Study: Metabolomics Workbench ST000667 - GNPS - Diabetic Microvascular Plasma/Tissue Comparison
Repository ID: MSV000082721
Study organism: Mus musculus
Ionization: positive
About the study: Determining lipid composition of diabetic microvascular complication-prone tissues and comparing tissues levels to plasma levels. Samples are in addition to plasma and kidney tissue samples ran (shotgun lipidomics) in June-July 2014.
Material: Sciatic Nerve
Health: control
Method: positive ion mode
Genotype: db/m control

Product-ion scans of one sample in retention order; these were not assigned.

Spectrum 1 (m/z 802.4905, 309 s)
m/e, RelativeIntensity
184.074, 142
590.451, 40
606.499, 30
608.461, 999
722.546, 32

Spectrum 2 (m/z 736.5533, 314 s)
m/e, RelativeIntensity
184.073, 237
551.493, 23
595.469, 34
678.503, 999
736.554, 215

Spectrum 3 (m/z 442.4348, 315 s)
m/e, RelativeIntensity
59.063, 999
169.055, 59
425.438, 31
442.431, 619

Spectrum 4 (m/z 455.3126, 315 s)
m/e, RelativeIntensity
59.069, 30
261.104, 276
261.134, 95
335.055, 72
394.996, 234
455.307, 999

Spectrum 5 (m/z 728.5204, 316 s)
m/e, RelativeIntensity
184.072, 185
339.293, 24
460.407, 13
461.400, 22
519.483, 13
533.479, 20
533.497, 104
534.503, 541
545.458, 17
669.427, 17
669.465, 30
710.573, 30
726.207, 12
728.519, 999

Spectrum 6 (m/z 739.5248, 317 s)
m/e, RelativeIntensity
444.213, 34
472.409, 41
503.294, 23
545.499, 999
680.437, 133
680.465, 33

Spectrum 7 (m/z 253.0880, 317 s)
m/e, RelativeIntensity
59.063, 394
88.937, 28
114.955, 26
116.968, 671
134.978, 46
152.987, 30
195.036, 999
253.089, 165

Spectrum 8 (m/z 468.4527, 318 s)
m/e, RelativeIntensity
59.063, 999
89.060, 231
133.082, 174
133.100, 130
283.176, 942
451.355, 840

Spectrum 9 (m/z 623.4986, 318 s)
m/e, RelativeIntensity
145.098, 26
184.075, 828
185.072, 219
195.032, 285
310.984, 38
329.019, 156
371.049, 999
371.069, 248
429.108, 534
563.292, 229
565.068, 613
581.286, 104

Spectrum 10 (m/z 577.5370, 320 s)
m/e, RelativeIntensity
195.034, 58
380.350, 76
446.393, 58
474.934, 27
519.486, 999

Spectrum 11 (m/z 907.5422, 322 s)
m/e, RelativeIntensity
195.036, 54
371.056, 79
389.066, 86
519.485, 999
713.516, 404
722.517, 50

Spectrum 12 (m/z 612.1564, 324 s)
m/e, RelativeIntensity
191.000, 24
207.032, 91
209.009, 25
223.063, 322
225.042, 67
265.017, 36
266.998, 84
281.051, 835
285.005, 24
297.081, 625
299.061, 308
355.069, 999
371.103, 110
373.077, 127
487.056, 41
505.075, 59
595.135, 218
612.159, 805

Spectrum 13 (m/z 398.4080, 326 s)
m/e, RelativeIntensity
59.063, 999
310.307, 32
340.355, 428
381.376, 21
398.407, 268

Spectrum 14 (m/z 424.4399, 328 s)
m/e, RelativeIntensity
59.063, 999
89.060, 26
133.087, 46
239.149, 97
355.252, 27
364.250, 55
407.335, 49

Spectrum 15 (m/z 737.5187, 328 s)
m/e, RelativeIntensity
543.484, 999
595.446, 29
596.474, 226
737.511, 449

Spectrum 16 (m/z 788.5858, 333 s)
m/e, RelativeIntensity
184.073, 136
599.501, 73
601.515, 36
602.518, 60
603.523, 304
730.534, 999

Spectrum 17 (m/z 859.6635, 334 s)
m/e, RelativeIntensity
184.072, 108
207.996, 62
208.996, 30
413.265, 19
458.208, 17
469.315, 10
531.485, 11
533.498, 36
577.553, 15
588.526, 15
601.523, 11
623.495, 71
623.532, 16
625.528, 19
652.527, 16
673.534, 16
674.516, 108
674.552, 32
711.437, 12
712.418, 8
712.439, 11
719.558, 17
727.598, 25
761.424, 9
761.625, 13
777.506, 23
799.407, 29
799.473, 48
799.544, 18
801.585, 19
801.627, 15
829.441, 9
842.433, 9
842.459, 35
842.502, 33
859.657, 999

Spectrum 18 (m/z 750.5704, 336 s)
m/e, RelativeIntensity
184.073, 169
330.280, 269
565.515, 58
691.443, 46
692.522, 999

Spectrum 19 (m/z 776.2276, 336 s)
m/e, RelativeIntensity
149.046, 13
184.073, 10
207.032, 20
221.084, 20
223.065, 70
225.048, 12
266.997, 59
268.979, 10
281.049, 122
285.013, 14
297.084, 54
299.063, 37
326.973, 12
339.040, 15
341.017, 128
355.069, 390
359.026, 30
371.100, 423
389.110, 24
415.035, 28
429.090, 192
445.119, 210
503.107, 131
519.137, 64
730.522, 11
741.194, 146
776.229, 999

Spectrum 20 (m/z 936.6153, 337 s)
m/e, RelativeIntensity
184.077, 123
741.554, 63
752.512, 51
876.499, 96
878.565, 999
892.456, 69
892.504, 28
936.609, 42

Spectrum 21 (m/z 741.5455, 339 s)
m/e, RelativeIntensity
184.079, 23
474.428, 15
545.501, 41
546.505, 90
547.514, 519
557.444, 12
558.480, 111
600.484, 16
600.517, 15
626.507, 14
682.427, 12
682.474, 175
724.492, 17
730.542, 11
741.542, 999

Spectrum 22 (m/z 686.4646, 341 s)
m/e, RelativeIntensity
178.135, 121
268.997, 149
444.984, 48
545.448, 999
571.447, 108

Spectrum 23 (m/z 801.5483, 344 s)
m/e, RelativeIntensity
203.144, 18
219.174, 879
601.519, 28
728.455, 31
784.522, 151
801.547, 999

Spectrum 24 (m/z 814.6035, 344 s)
m/e, RelativeIntensity
184.072, 154
756.549, 999
814.593, 230

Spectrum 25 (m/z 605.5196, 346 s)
m/e, RelativeIntensity
59.064, 166
195.035, 62
217.016, 999
411.045, 444
445.358, 62
545.514, 69
546.531, 46
547.333, 161
547.504, 138
547.528, 46
605.521, 838

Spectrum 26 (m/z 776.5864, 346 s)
m/e, RelativeIntensity
184.073, 179
589.516, 29
591.521, 114
718.531, 999

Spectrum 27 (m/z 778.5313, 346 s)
m/e, RelativeIntensity
146.981, 13
184.073, 22
573.482, 24
595.464, 115
649.518, 8
719.459, 124
719.520, 12
720.538, 42
778.529, 999

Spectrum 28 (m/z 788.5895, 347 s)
m/e, RelativeIntensity
184.073, 170
352.277, 31
601.509, 59
602.519, 110
603.525, 999
647.500, 148
728.570, 20
730.534, 804

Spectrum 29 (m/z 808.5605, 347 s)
m/e, RelativeIntensity
184.073, 119
185.074, 16
186.076, 12
207.997, 15
264.266, 35
518.536, 7
530.517, 11
537.347, 11
543.490, 17
548.535, 34
566.558, 7
601.517, 12
621.436, 9
623.501, 39
650.411, 7
650.441, 9
667.476, 10
667.489, 10
667.521, 12
710.585, 153
721.467, 6
725.538, 7
726.551, 65
728.595, 47
750.552, 26
750.579, 12
806.005, 10
808.566, 999

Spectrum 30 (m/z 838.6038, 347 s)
m/e, RelativeIntensity
184.073, 128
697.506, 46
780.548, 999
838.600, 164

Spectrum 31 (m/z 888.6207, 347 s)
m/e, RelativeIntensity
184.073, 47
611.536, 999
830.565, 561
871.564, 329
888.610, 116

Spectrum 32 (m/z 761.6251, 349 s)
m/e, RelativeIntensity
184.073, 307
703.570, 999
761.622, 127

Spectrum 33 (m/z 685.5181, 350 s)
m/e, RelativeIntensity
59.063, 224
119.085, 27
184.071, 411
497.410, 999
502.501, 224
544.484, 87
609.444, 31
609.456, 46
609.469, 138
609.479, 62
627.458, 203
627.477, 152

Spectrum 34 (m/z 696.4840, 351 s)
m/e, RelativeIntensity
309.241, 420
311.255, 169
386.244, 49
386.267, 30
388.256, 246
460.278, 32
555.479, 237
555.513, 24
696.488, 999

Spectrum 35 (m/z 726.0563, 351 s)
m/e, RelativeIntensity
146.982, 23
478.330, 22
502.496, 33
520.507, 33
542.488, 763
666.480, 999
667.481, 55

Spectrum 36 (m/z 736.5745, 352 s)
m/e, RelativeIntensity
125.004, 7
184.073, 265
185.084, 11
557.528, 20
573.495, 55
583.455, 10
595.470, 85
595.502, 8
666.475, 32
693.426, 22
693.457, 25
706.537, 111
726.545, 11
726.572, 22
728.511, 55
734.231, 23
736.582, 999

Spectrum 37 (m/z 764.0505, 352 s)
m/e, RelativeIntensity
184.073, 240
185.078, 67
186.078, 32
340.299, 29
577.516, 92
578.521, 628
579.514, 21
622.493, 40
622.553, 54
704.581, 117
705.577, 999
706.532, 308
725.564, 26
726.553, 29

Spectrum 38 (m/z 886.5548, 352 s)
m/e, RelativeIntensity
633.217, 31
701.542, 185
728.513, 24
751.291, 68
791.313, 22
869.366, 999

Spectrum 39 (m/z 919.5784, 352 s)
m/e, RelativeIntensity
531.474, 72
542.491, 58
666.481, 294
725.545, 999
731.516, 34
859.435, 25
919.583, 371

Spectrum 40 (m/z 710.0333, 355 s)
m/e, RelativeIntensity
86.098, 30
125.002, 41
184.073, 999
185.077, 453
186.078, 337
187.081, 63
707.243, 39
707.550, 21
